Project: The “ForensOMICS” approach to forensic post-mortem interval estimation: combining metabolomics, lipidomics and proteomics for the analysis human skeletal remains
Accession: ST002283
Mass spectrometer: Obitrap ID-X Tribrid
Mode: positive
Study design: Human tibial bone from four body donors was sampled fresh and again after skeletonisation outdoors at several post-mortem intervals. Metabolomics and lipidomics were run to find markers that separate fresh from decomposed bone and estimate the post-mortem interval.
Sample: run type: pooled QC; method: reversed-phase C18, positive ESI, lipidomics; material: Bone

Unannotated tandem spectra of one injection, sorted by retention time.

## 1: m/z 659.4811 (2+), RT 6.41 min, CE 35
m/z	Abundance (%)
1081.804	14.41
1036.763	15.95
817.062	10.75
811.487	13.40
784.485	21.44
767.460	15.46
763.773	10.65
642.488	16.80
635.386	11.29
460.284	14.92
452.503	9.53
452.198	9.36
385.369	15.93
353.217	17.18
341.341	21.23
283.176	9.03
265.164	14.91
243.152	11.51
221.639	11.51
221.138	36.65
213.392	10.14
180.036	11.98
177.112	57.99
173.466	37.07
173.457	89.91
133.086	100.00
131.070	10.77
117.091	11.84

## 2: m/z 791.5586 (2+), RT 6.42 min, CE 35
m/z	Abundance (%)
933.558	20.31
786.641	18.13
288.989	15.20
286.895	18.51
273.144	16.03
221.138	29.30
213.085	14.70
207.684	14.73
204.069	15.28
199.125	21.12
183.575	17.70
177.112	47.14
173.466	24.80
173.457	88.38
157.384	14.14
156.339	13.65
150.062	13.96
147.397	16.32
147.378	20.67
147.368	32.20
147.359	61.62
147.348	28.30
147.339	17.75
147.291	13.16
136.052	14.54
136.009	12.49
134.391	13.04
133.086	100.00

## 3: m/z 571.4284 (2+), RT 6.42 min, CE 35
m/z	Abundance (%)
1052.527	8.81
1004.660	9.05
860.666	10.11
554.433	15.60
484.459	8.71
331.958	8.62
221.422	7.15
221.138	18.38
212.790	8.40
199.124	9.77
180.957	7.17
177.112	40.58
173.465	51.61
173.456	58.30
170.667	7.67
168.029	7.87
160.317	7.12
156.923	7.42
147.194	6.67
134.089	8.13
133.086	100.00
126.409	6.63
124.081	14.09
117.270	5.59
117.091	13.79
113.616	6.26
112.458	5.12

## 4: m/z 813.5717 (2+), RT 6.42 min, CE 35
m/z	Abundance (%)
1296.618	16.00
1188.111	14.43
1098.762	14.60
1008.171	16.82
745.596	39.36
637.466	16.56
627.860	13.29
575.503	39.84
523.362	24.35
507.366	63.23
489.358	25.81
483.368	87.50
357.068	13.22
351.362	14.37
314.273	14.56
313.275	14.67
284.420	13.05
251.583	14.11
227.128	69.82
221.138	25.95
218.867	13.54
197.607	13.81
180.392	13.11
177.112	45.31
175.096	13.06
173.466	32.84
173.457	100.00
171.101	15.52

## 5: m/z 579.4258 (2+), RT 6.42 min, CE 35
m/z	Abundance (%)
1059.755	14.66
723.437	17.19
589.610	13.01
571.416	16.58
519.715	14.28
470.952	13.29
419.707	12.37
372.533	12.05
313.310	15.92
309.191	16.85
289.683	12.07
221.137	39.75
212.173	12.29
202.849	13.32
199.125	20.02
188.912	12.44
188.728	12.82
177.112	63.04
173.464	50.20
173.455	38.28
147.389	16.43
147.379	19.75
147.370	13.57
147.360	41.04
147.350	21.86
147.341	16.71
133.086	100.00
117.091	13.18

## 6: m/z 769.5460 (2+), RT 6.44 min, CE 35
m/z	Abundance (%)
1257.898	5.61
1213.870	8.15
1212.878	7.05
1095.864	5.62
1093.670	6.81
1092.673	9.24
1049.651	5.92
1036.772	5.93
1005.622	6.76
769.551	15.15
761.536	5.58
677.689	5.26
513.332	6.30
385.369	8.01
378.308	6.13
341.341	12.99
309.191	8.78
283.174	9.33
243.151	5.93
221.138	27.81
207.638	6.12
199.125	8.18
178.115	6.35
177.112	57.62
175.096	8.04
173.458	48.49
133.086	100.00
131.070	7.04

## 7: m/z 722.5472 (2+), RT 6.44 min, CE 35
m/z	Abundance (%)
1358.983	3.27
866.517	3.76
865.511	24.85
806.439	2.20
722.547	100.00
693.511	6.64
693.010	19.65
682.446	9.70
652.438	7.51
638.422	3.11
520.508	16.74
503.503	3.00
502.498	28.61
486.379	2.18
462.797	6.01
444.216	2.19
418.203	3.75
346.014	2.51
280.263	15.44
264.268	8.12
236.149	2.88
185.076	8.79
184.073	58.01
173.463	7.26
147.365	2.31
147.354	4.02
147.345	1.95
124.999	2.10

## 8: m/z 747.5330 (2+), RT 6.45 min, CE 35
m/z	Abundance (%)
1301.916	9.41
1300.931	6.63
1125.824	6.63
1124.828	7.32
1080.793	7.55
1031.615	6.67
916.565	7.68
788.552	5.94
739.521	8.48
730.540	12.10
513.026	5.47
397.243	7.28
385.368	11.58
353.216	8.79
341.342	13.88
309.190	9.14
265.164	10.60
243.151	7.82
221.138	33.01
213.114	5.59
199.125	12.92
184.073	6.64
178.116	5.91
177.112	49.24
173.461	77.29
134.089	9.13
133.086	100.00
131.070	9.39

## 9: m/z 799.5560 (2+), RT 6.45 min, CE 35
m/z	Abundance (%)
1273.898	8.33
791.543	9.12
746.599	38.72
576.506	39.48
575.503	12.90
508.371	44.73
507.367	23.38
490.362	13.42
489.358	8.78
484.371	92.33
483.368	58.54
480.376	8.85
357.336	7.62
353.216	7.73
313.310	11.83
313.274	14.53
264.240	8.06
228.131	15.62
227.128	29.88
221.138	25.78
199.125	13.12
189.112	14.56
177.112	47.17
175.096	9.92
173.466	17.65
173.456	35.55
155.098	7.70
133.086	100.00

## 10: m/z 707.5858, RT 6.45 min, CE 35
m/z	Abundance (%)
707.593	3.20
689.584	2.09
187.082	12.59
186.079	49.54
185.078	38.84
184.074	100.00
127.004	2.37
125.001	6.95
87.100	6.05
86.097	12.13

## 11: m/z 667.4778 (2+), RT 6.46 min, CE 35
m/z	Abundance (%)
1096.784	16.81
1052.765	10.21
961.592	9.69
828.517	12.83
784.490	10.74
480.871	10.52
468.799	9.95
455.251	10.83
445.358	9.60
420.927	10.81
389.244	11.09
326.348	9.27
313.310	13.12
309.191	12.61
221.640	8.25
221.138	26.20
199.125	22.78
183.271	8.81
177.112	46.36
173.463	68.75
173.454	12.07
133.086	100.00
132.586	7.10
127.719	6.59

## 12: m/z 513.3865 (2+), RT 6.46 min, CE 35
m/z	Abundance (%)
981.192	9.53
943.844	9.08
832.640	7.63
635.386	11.61
608.384	10.94
591.362	8.51
547.334	14.56
505.377	7.05
496.393	26.20
403.533	7.56
384.739	7.81
384.235	11.82
328.205	31.47
327.201	31.05
265.164	9.29
247.423	7.39
221.138	36.82
213.080	6.28
199.125	18.71
198.481	5.54
177.112	40.89
173.460	82.47
155.099	13.42
134.089	14.67
133.086	100.00
119.985	5.71
117.091	5.52
102.067	10.51

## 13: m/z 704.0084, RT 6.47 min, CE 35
m/z	Abundance (%)
185.078	2.23
184.074	100.00
125.001	5.29
86.097	8.70

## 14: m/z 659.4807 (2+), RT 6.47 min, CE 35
m/z	Abundance (%)
781.520	10.06
511.302	9.67
376.106	10.46
351.286	9.59
341.340	8.86
309.190	11.08
277.862	7.79
272.169	9.57
264.622	7.81
249.153	8.18
247.421	7.97
221.138	9.94
217.362	8.87
206.557	8.65
187.787	8.09
177.112	12.79
173.460	100.00
172.176	7.40
158.439	7.50
154.172	6.76
134.089	7.24
133.086	40.04
133.018	7.06
132.514	6.17
121.656	7.20
117.091	6.60

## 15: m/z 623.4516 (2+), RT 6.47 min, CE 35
m/z	Abundance (%)
1229.639	13.20
1213.719	13.13
1022.361	12.55
965.711	20.50
777.357	11.62
615.444	12.78
494.806	13.13
472.816	13.94
417.126	11.52
367.037	12.79
313.310	27.08
302.158	10.85
279.232	12.54
243.151	11.87
221.138	35.25
177.112	44.34
173.460	92.33
171.777	10.14
156.059	11.07
147.379	14.09
147.371	14.22
147.360	38.09
147.351	23.97
147.330	11.08
134.089	11.32
133.086	100.00
131.519	9.31
117.091	25.63

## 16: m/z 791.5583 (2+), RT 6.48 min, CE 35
m/z	Abundance (%)
793.569	6.35
776.634	12.15
748.639	2.54
726.559	2.06
725.556	100.00
666.483	47.58
663.549	7.96
604.538	8.25
542.490	49.58
532.455	6.01
504.461	6.10
503.457	2.04
246.189	4.18
245.185	10.49
199.180	2.07
173.467	2.21
173.457	8.64
146.981	6.09
133.086	3.16

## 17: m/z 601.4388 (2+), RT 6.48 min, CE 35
m/z	Abundance (%)
1009.725	12.93
826.339	11.73
724.442	11.47
613.221	10.10
416.260	11.27
414.897	9.44
405.046	9.56
367.872	10.91
320.656	10.01
318.430	8.95
289.327	9.28
289.126	9.47
266.953	9.33
240.792	9.20
235.338	9.95
233.393	9.28
221.138	20.50
212.729	9.23
177.112	35.03
173.459	69.34
147.386	9.44
147.377	11.59
147.367	12.84
147.357	38.31
147.346	15.05
147.337	10.78
133.086	100.00
117.091	14.26

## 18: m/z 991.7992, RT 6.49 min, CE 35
m/z	Abundance (%)
944.443	32.67
877.500	40.80
839.866	32.91
809.509	58.82
774.407	40.60
725.560	40.44
666.481	38.68
616.502	89.16
615.496	66.65
613.483	43.65
542.492	68.76
494.389	42.53
335.261	29.15
316.962	30.56
290.009	42.78
277.216	100.00
204.906	27.29
178.123	25.66
159.134	26.54
126.938	25.22
109.101	24.41

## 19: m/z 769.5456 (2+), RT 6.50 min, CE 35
m/z	Abundance (%)
1301.926	8.56
1300.924	8.05
1257.906	8.11
1168.846	8.86
1137.696	5.63
1124.826	6.49
960.596	8.26
769.547	19.02
761.031	6.92
454.362	6.04
397.244	5.46
353.219	8.84
341.341	10.72
315.862	4.81
309.192	7.04
265.907	4.39
243.151	5.40
229.651	9.05
221.639	5.40
221.138	25.98
199.125	5.65
177.112	49.41
175.096	10.13
173.466	15.15
173.456	36.25
134.089	6.44
133.086	100.00
131.070	7.03

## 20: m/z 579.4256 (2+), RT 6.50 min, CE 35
m/z	Abundance (%)
499.105	7.82
397.243	9.21
388.242	8.05
364.648	7.52
314.313	7.85
284.937	8.56
245.844	6.87
233.425	8.01
221.138	22.88
217.218	7.21
199.125	14.25
177.112	49.12
173.458	100.00
166.515	6.49
165.024	6.12
134.915	6.00
133.086	78.56
131.870	5.54
127.705	6.93
116.827	5.34
111.090	5.24
108.479	4.65

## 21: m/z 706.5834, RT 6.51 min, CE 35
m/z	Abundance (%)
706.590	4.54
187.082	3.64
186.079	34.59
185.078	39.79
184.074	100.00
127.004	2.24
125.000	9.19
87.100	2.84
86.097	12.87

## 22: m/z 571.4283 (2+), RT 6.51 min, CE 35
m/z	Abundance (%)
948.714	10.51
679.410	7.76
652.408	8.39
578.911	8.65
562.917	10.16
554.434	17.31
462.670	8.36
428.259	13.35
377.563	7.12
372.231	8.33
371.228	9.12
309.190	8.57
285.241	7.04
265.165	11.99
243.151	13.51
221.138	18.64
218.740	6.68
199.125	21.85
183.573	6.11
183.516	6.38
178.115	6.74
177.112	53.37
173.458	81.79
136.638	5.38
133.821	5.60
133.086	100.00
131.070	6.32
117.091	6.62

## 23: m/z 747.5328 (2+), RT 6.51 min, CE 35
m/z	Abundance (%)
1475.084	8.59
1256.898	6.47
1124.827	6.86
1048.651	6.65
1004.618	7.46
916.566	7.87
739.023	6.19
441.268	7.43
385.367	12.78
353.215	6.48
341.343	9.11
309.191	9.45
283.175	7.45
239.148	6.38
221.138	29.05
199.125	10.30
178.115	5.97
177.112	29.10
175.986	5.61
175.096	6.27
173.458	37.18
160.349	5.70
147.374	8.50
147.364	14.92
147.355	14.04
147.344	7.40
134.089	6.04
133.086	100.00

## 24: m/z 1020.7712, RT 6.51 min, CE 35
m/z	Abundance (%)
1020.765	100.00
1018.741	39.92
939.989	32.42
889.812	31.62
493.388	35.91
413.252	28.83
272.745	32.45
226.895	31.71
209.937	23.88
194.098	25.15
133.086	34.52
125.067	21.47
122.913	22.09
122.101	18.42
102.875	19.09
102.092	16.89
100.944	17.55
99.125	15.42

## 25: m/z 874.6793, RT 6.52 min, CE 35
m/z	Abundance (%)
799.920	70.69
520.550	71.88
277.215	100.00
184.825	53.42
154.106	59.12
133.086	54.08
105.981	38.69

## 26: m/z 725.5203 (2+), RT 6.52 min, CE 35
m/z	Abundance (%)
1168.844	5.49
1048.648	4.59
960.596	4.58
872.537	7.47
828.515	5.53
717.510	5.87
717.004	5.64
667.486	13.99
666.482	78.59
624.388	5.20
543.494	18.30
542.490	100.00
502.498	4.47
385.367	7.41
353.216	8.90
341.342	10.68
309.190	7.56
283.175	6.40
265.164	8.17
221.138	15.32
199.125	8.37
177.112	34.27
173.464	32.93
173.454	13.09
155.099	4.91
146.981	11.63
133.086	73.75
131.070	6.64

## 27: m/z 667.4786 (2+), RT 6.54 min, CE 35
m/z	Abundance (%)
1141.818	6.59
1053.768	5.88
1052.764	6.64
1009.743	7.53
1004.622	10.28
965.717	5.77
960.589	6.49
926.371	5.36
916.567	7.03
872.533	5.99
855.513	5.76
784.486	8.54
667.475	7.12
397.243	5.54
357.337	7.86
353.219	7.85
313.310	14.60
309.190	5.92
283.175	6.03
265.163	7.96
221.138	29.59
199.125	10.14
177.112	45.97
175.096	5.85
173.461	47.97
161.117	5.51
134.089	5.91
133.086	100.00

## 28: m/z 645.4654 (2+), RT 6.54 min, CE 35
m/z	Abundance (%)
1076.779	6.37
1009.747	8.19
965.720	6.74
830.521	8.89
724.446	6.18
653.418	7.07
637.454	6.21
628.600	13.62
592.878	6.70
510.177	7.51
397.243	6.45
313.310	8.61
283.174	6.43
264.268	11.35
221.138	22.24
199.627	7.73
199.125	7.97
178.115	9.44
177.112	49.58
175.096	6.49
173.459	37.94
155.099	6.05
147.361	17.32
147.350	9.10
134.089	12.13
133.086	100.00
131.070	6.56
117.091	10.02

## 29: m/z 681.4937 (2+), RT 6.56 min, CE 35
m/z	Abundance (%)
1304.670	11.25
1059.114	12.12
916.474	10.39
688.086	11.05
673.484	11.47
534.645	10.49
496.270	10.67
396.922	11.88
321.073	8.87
263.718	11.43
221.138	14.33
192.848	8.45
182.142	8.92
177.112	30.08
173.466	20.46
173.457	100.00
168.970	8.34
164.682	8.06
155.571	7.53
155.344	7.61
144.427	7.82
135.741	7.57
133.273	6.51
133.086	59.18
122.596	6.71
120.597	6.48

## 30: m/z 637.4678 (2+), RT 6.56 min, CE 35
m/z	Abundance (%)
879.209	16.49
644.009	14.62
639.651	14.25
571.808	13.00
529.813	17.79
498.485	15.11
362.532	13.64
330.787	14.53
324.140	13.12
324.116	14.42
308.592	12.81
264.670	12.87
256.219	15.19
254.848	14.16
221.138	18.55
196.649	11.66
177.112	57.08
173.463	71.68
173.454	23.41
155.099	13.34
147.377	14.69
147.367	18.97
147.358	47.22
147.349	15.12
147.339	20.36
133.248	11.80
133.086	100.00
117.091	17.72

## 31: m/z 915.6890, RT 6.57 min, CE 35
m/z	Abundance (%)
915.686	100.00
855.628	7.25
827.600	13.17
805.730	6.04
361.868	5.21
325.880	6.15
239.006	4.47
174.025	3.86
115.142	4.08
111.028	3.55
110.094	3.40
100.937	3.21
94.015	2.31

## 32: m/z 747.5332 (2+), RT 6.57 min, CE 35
m/z	Abundance (%)
1257.904	12.03
1256.905	5.99
1212.879	6.57
1168.843	6.48
1081.807	5.76
1048.641	7.70
1036.767	5.62
1004.617	7.81
916.565	8.19
828.516	6.57
747.540	19.32
739.521	10.22
739.015	6.74
397.244	7.56
385.368	12.43
355.793	8.04
353.218	9.41
342.345	5.78
341.340	14.11
283.175	8.70
243.151	7.08
221.138	28.98
199.125	10.19
178.115	5.79
177.112	38.72
173.459	41.85
134.089	6.45
133.086	100.00

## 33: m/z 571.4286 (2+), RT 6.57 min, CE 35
m/z	Abundance (%)
992.745	14.81
949.722	8.96
931.675	8.22
767.463	10.82
679.414	8.98
652.408	11.30
635.383	12.82
591.361	8.81
554.434	23.89
499.623	7.49
428.763	11.69
428.261	21.34
372.230	8.97
371.227	10.22
309.190	11.15
265.164	10.66
243.152	7.68
221.640	8.20
221.138	33.50
199.125	20.21
177.112	55.47
173.461	49.68
147.387	8.17
147.367	10.89
147.357	23.57
134.089	12.73
133.086	100.00
117.091	7.84

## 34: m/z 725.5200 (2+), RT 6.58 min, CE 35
m/z	Abundance (%)
1257.904	9.61
1125.835	8.74
1093.675	7.42
1005.624	6.84
1004.620	8.46
985.029	6.90
917.564	8.11
916.567	10.94
873.543	7.09
872.536	12.82
717.507	12.37
717.006	14.36
666.483	20.92
624.388	8.49
542.489	12.44
397.243	8.25
385.367	15.99
353.217	9.97
341.341	16.26
325.266	8.44
265.164	7.62
243.151	8.72
221.138	41.28
199.125	11.93
177.112	55.91
173.463	46.63
173.454	14.99
133.086	100.00

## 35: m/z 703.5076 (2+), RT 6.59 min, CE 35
m/z	Abundance (%)
221.138	2.67
185.077	2.49
184.073	100.00
177.112	5.05
173.464	4.79
173.455	2.61
133.086	12.51
125.000	3.45

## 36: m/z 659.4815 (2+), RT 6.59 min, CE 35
m/z	Abundance (%)
1168.846	7.42
1124.818	6.74
1081.795	9.88
1037.773	6.18
1036.769	6.37
992.750	9.63
948.720	6.97
916.559	9.70
784.492	7.32
679.411	6.37
651.471	8.70
524.825	6.78
385.368	13.50
353.216	7.50
341.342	15.77
265.164	7.42
243.152	7.53
221.138	26.81
219.122	6.31
199.125	17.71
177.112	50.59
175.096	6.20
173.464	32.59
173.454	13.24
155.099	6.23
133.086	100.00
131.070	6.90
117.091	17.58

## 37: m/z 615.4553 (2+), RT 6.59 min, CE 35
m/z	Abundance (%)
1036.771	6.97
919.548	5.84
872.540	6.48
829.520	8.48
784.489	6.14
663.855	6.67
482.108	5.52
385.369	7.14
341.343	6.84
309.190	6.29
295.287	5.73
279.790	5.53
243.151	6.49
221.138	17.97
199.125	9.31
177.112	51.81
175.096	7.14
173.460	40.19
147.377	7.65
147.367	9.30
147.356	17.24
147.346	8.26
147.337	5.57
134.089	6.05
133.086	100.00
131.070	8.71
129.267	4.19
117.091	12.87

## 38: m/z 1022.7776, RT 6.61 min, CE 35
m/z	Abundance (%)
915.074	56.20
667.883	55.27
493.389	100.00
453.252	51.32
382.271	58.06
237.809	56.10
109.101	51.12
100.969	34.28

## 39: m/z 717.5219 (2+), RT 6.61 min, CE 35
m/z	Abundance (%)
1389.977	28.88
1388.976	19.51
1282.276	7.21
528.388	6.16
527.336	6.81
519.496	8.95
504.310	12.76
503.309	8.49
367.029	6.07
361.423	6.10
341.343	6.32
265.272	8.25
264.267	7.13
234.770	5.53
201.009	6.23
194.088	5.59
184.073	16.99
177.112	14.88
173.461	100.00
152.678	4.98
133.086	32.71

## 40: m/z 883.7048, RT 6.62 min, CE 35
m/z	Abundance (%)
531.078	44.34
526.788	45.68
486.302	45.80
465.277	44.31
319.889	50.20
279.268	45.73
258.969	39.21
227.200	100.00
203.823	46.51
133.086	44.09
97.101	29.35
95.085	26.44

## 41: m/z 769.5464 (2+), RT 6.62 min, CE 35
m/z	Abundance (%)
1345.957	6.52
1344.953	8.44
1213.881	7.08
1169.849	8.30
1168.840	9.50
1093.682	6.28
1031.617	10.45
992.744	8.20
784.496	6.85
769.551	16.94
761.533	14.48
734.602	6.43
635.396	6.41
397.243	6.91
355.793	6.66
353.217	8.52
341.342	11.79
309.191	11.80
297.314	7.37
243.152	7.35
221.138	26.98
199.125	12.30
177.112	67.09
173.462	54.69
155.099	6.18
134.089	11.03
133.086	100.00
131.070	7.09

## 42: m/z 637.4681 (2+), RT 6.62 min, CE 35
m/z	Abundance (%)
974.954	6.62
350.663	5.21
341.341	7.03
250.772	5.75
229.652	6.53
221.138	15.11
208.590	4.87
182.225	4.38
177.112	32.23
175.097	5.54
173.461	66.94
169.510	4.32
157.105	4.31
155.099	5.34
152.610	5.40
150.152	4.11
143.510	3.74
134.089	10.07
133.086	100.00
131.070	5.52
126.402	3.57
118.071	4.32
117.263	3.85
117.091	13.87

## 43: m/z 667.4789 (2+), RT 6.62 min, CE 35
m/z	Abundance (%)
1319.286	7.06
1248.989	7.75
916.559	7.60
872.539	8.66
659.466	13.50
369.663	6.07
313.310	12.20
279.768	7.57
249.195	6.63
221.138	9.69
199.125	8.89
177.112	37.43
173.460	100.00
150.403	5.34
139.693	5.02
135.802	4.61
134.089	5.12
133.086	83.15
131.070	9.59
121.366	4.30

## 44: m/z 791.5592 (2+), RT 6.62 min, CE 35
m/z	Abundance (%)
1300.923	6.85
1257.897	7.90
1213.877	8.70
960.591	8.48
783.547	6.10
783.040	8.65
775.632	8.40
774.563	6.41
531.452	6.14
503.457	6.19
397.243	8.41
385.368	12.06
353.218	9.97
341.341	12.04
309.189	8.70
283.175	8.78
265.164	8.83
245.186	6.65
229.652	6.32
221.138	23.83
199.125	11.29
177.112	40.62
175.096	6.34
173.458	28.34
147.369	5.56
147.360	11.86
147.349	6.97
133.086	100.00

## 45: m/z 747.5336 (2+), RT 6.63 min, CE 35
m/z	Abundance (%)
1301.937	10.77
1212.876	6.51
1125.800	5.98
1093.669	7.51
1086.854	6.08
1058.678	6.02
872.529	5.76
739.020	10.50
533.163	6.71
507.215	6.25
504.591	5.81
441.266	5.58
385.368	12.96
341.342	12.29
324.824	5.56
310.087	5.86
309.191	7.79
251.665	5.54
234.603	5.76
221.138	23.60
199.124	12.96
184.073	6.83
177.112	57.86
173.466	13.65
173.457	40.26
134.089	6.69
133.086	100.00
131.070	7.98

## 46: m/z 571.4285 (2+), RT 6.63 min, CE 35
m/z	Abundance (%)
948.719	8.37
904.696	7.35
784.491	10.41
696.431	6.61
679.411	8.57
653.411	8.50
635.381	7.03
591.358	10.84
554.434	15.88
428.262	14.25
385.367	6.70
372.231	7.62
371.228	14.22
353.217	9.89
341.341	10.88
283.175	10.12
265.163	7.90
229.651	6.70
221.138	35.50
199.125	20.06
177.112	41.87
173.458	35.50
147.369	6.45
147.359	15.60
147.350	6.79
133.086	100.00
131.070	10.40
117.091	10.58

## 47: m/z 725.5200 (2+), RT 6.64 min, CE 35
m/z	Abundance (%)
1257.902	11.21
1213.870	12.68
1190.952	8.20
1124.815	8.83
1080.800	9.66
1037.779	8.89
1004.612	9.30
647.363	7.57
621.773	7.31
611.197	7.31
522.231	7.80
425.500	7.09
386.368	7.40
372.433	8.23
341.342	12.40
335.713	6.91
309.191	10.33
283.176	8.55
265.165	14.03
236.479	7.09
221.138	18.19
212.791	6.98
199.125	13.76
177.112	36.11
173.466	24.28
173.456	53.66
158.232	6.65
133.086	100.00

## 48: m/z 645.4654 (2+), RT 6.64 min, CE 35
m/z	Abundance (%)
1259.077	7.87
1096.790	7.95
1052.766	7.62
829.521	9.28
828.502	7.39
784.492	9.36
767.464	13.24
357.335	8.75
310.842	6.76
309.190	9.09
268.820	6.38
243.151	10.00
229.650	7.87
221.138	34.06
207.639	8.25
199.125	12.74
177.112	52.54
173.463	71.83
173.454	18.37
159.446	5.80
149.792	5.60
148.121	7.10
134.089	6.96
133.086	100.00
127.096	4.73
117.091	12.90
115.520	4.41

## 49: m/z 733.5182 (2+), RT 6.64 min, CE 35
m/z	Abundance (%)
1229.866	8.29
1228.860	7.12
1184.833	7.57
1141.818	7.39
1096.800	7.21
1008.742	7.02
1004.622	7.82
960.594	6.94
873.543	6.90
828.519	7.46
725.508	9.00
725.001	6.79
397.243	7.26
357.337	12.83
353.217	6.85
313.310	16.48
221.138	34.38
199.125	14.99
185.077	10.36
184.073	100.00
177.112	45.24
175.096	6.85
173.460	38.62
147.376	7.50
147.366	8.81
147.355	15.64
133.086	90.28
131.070	9.20

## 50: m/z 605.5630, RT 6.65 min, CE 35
m/z	Abundance (%)
598.571	48.64
478.263	46.64
334.189	46.19
280.262	100.00
263.237	95.20

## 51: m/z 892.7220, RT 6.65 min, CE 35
m/z	Abundance (%)
653.468	80.91
647.674	100.00
592.950	78.91
345.074	70.51
244.188	63.72
238.123	75.39
194.830	70.41
184.963	57.13
177.112	75.54
157.987	60.69
136.933	49.46
133.086	70.41
112.907	47.61
109.101	53.81
105.070	68.65
96.049	38.33
